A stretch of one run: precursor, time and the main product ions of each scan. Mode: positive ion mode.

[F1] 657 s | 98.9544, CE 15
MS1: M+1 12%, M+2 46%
m/z,I(rel)
69.4653,1000

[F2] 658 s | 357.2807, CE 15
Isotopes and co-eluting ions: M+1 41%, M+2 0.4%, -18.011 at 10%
m/z,I(rel)
79.0477,321
91.0478,158
93.0642,264
95.0776,353
105.0630,361
107.0772,328
109.0868,145
119.0778,245
131.0859,125
133.0943,339
144.0954,170
145.0959,225
147.1081,128
147.1132,242
149.1257,129
161.1279,231
163.1446,110
175.1429,178
179.0296,156
195.1312,135
201.1590,114
227.1411,104
247.1685,183
248.1740,338
261.1855,106
276.2047,108
321.2559,125
357.2809,1000

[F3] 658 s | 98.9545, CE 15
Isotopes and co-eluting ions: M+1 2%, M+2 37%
m/z,I(rel)
51.9468,1000
80.2241,567

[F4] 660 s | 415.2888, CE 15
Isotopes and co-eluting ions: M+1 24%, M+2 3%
m/z,I(rel)
82.9597,5
195.0245,5
312.8359,8
358.1204,9
378.1349,5
399.2254,8
407.4521,7
413.2422,5
415.2888,1000

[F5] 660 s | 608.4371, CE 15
m/z,I(rel)
107.0791,43
133.0960,34
171.1107,39
175.1433,38
215.1751,57
221.1539,32
321.2602,51
340.2719,40
357.2822,1000
358.2863,251
385.2619,32
394.2675,36
395.2304,932
396.2343,192
412.7986,32
413.2422,518
414.2443,216
431.2536,650
432.2610,207
599.4329,58
608.4372,78

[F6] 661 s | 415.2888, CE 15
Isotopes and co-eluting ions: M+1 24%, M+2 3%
m/z,I(rel)
397.2733,7
415.2887,1000

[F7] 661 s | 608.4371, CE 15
m/z,I(rel)
119.0785,34
121.0943,43
135.1110,63
159.1108,45
161.1280,42
163.1437,31
177.1220,36
195.1319,36
201.1602,35
261.1856,47
321.2550,45
339.2728,51
357.2822,1000
358.2869,257
359.2896,43
395.2307,922
396.2338,294
397.2342,34
399.2252,35
403.7749,42
412.7781,38
413.2415,558
414.2468,65
431.2537,855
432.2565,214
599.4313,44
599.9304,35
608.4402,132

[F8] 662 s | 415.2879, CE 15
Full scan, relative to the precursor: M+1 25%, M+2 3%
m/z,I(rel)
375.1709,6
415.2881,1000

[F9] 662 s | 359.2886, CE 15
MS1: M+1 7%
m/z,I(rel)
91.0474,320
93.0623,476
95.0789,369
105.0619,507
106.0658,465
107.0788,514
109.0934,279
119.0790,536
120.0822,342
121.0936,338
122.0974,234
131.0783,278
133.0948,525
134.0978,376
135.1104,268
136.1136,306
146.0988,232
147.1106,517
148.1142,313
149.1245,270
161.1256,273
162.1305,405
202.1618,232
216.1792,433
230.1593,276
248.1694,455
262.1862,291
359.2891,1000

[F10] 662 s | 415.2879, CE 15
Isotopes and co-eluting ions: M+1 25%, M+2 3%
m/z,I(rel)
298.0642,5
377.1912,8
397.2783,6
401.2034,5
415.2889,1000

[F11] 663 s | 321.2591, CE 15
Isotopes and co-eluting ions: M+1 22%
m/z,I(rel)
91.0468,44
107.0781,25
121.0938,24
129.0633,27
131.0800,25
141.0637,25
143.0802,38
147.1117,23
155.0801,28
157.0938,50
159.1101,81
168.0868,30
169.0960,48
171.1113,24
183.1113,62
185.1284,31
197.1293,53
199.1404,24
209.1297,33
211.1429,41
213.1593,59
223.1457,41
225.1598,48
226.1632,24
251.1765,54
265.1924,105
279.2113,50
321.2591,1000

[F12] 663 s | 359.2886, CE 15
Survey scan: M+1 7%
m/z,I(rel)
81.0627,287
91.0471,293
93.0622,420
105.0627,581
106.0670,472
107.0787,640
119.0784,266
120.0820,338
121.0944,353
122.0970,285
131.0782,289
133.0951,373
134.0982,418
135.1100,404
145.0940,276
147.1108,353
148.1147,375
160.1149,358
161.1272,267
162.1307,307
173.1267,227
175.1435,247
216.1790,498
247.1661,259
248.1716,340
262.1857,394
276.2028,295
359.2886,1000

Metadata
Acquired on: Waters SYNAPT G2-S
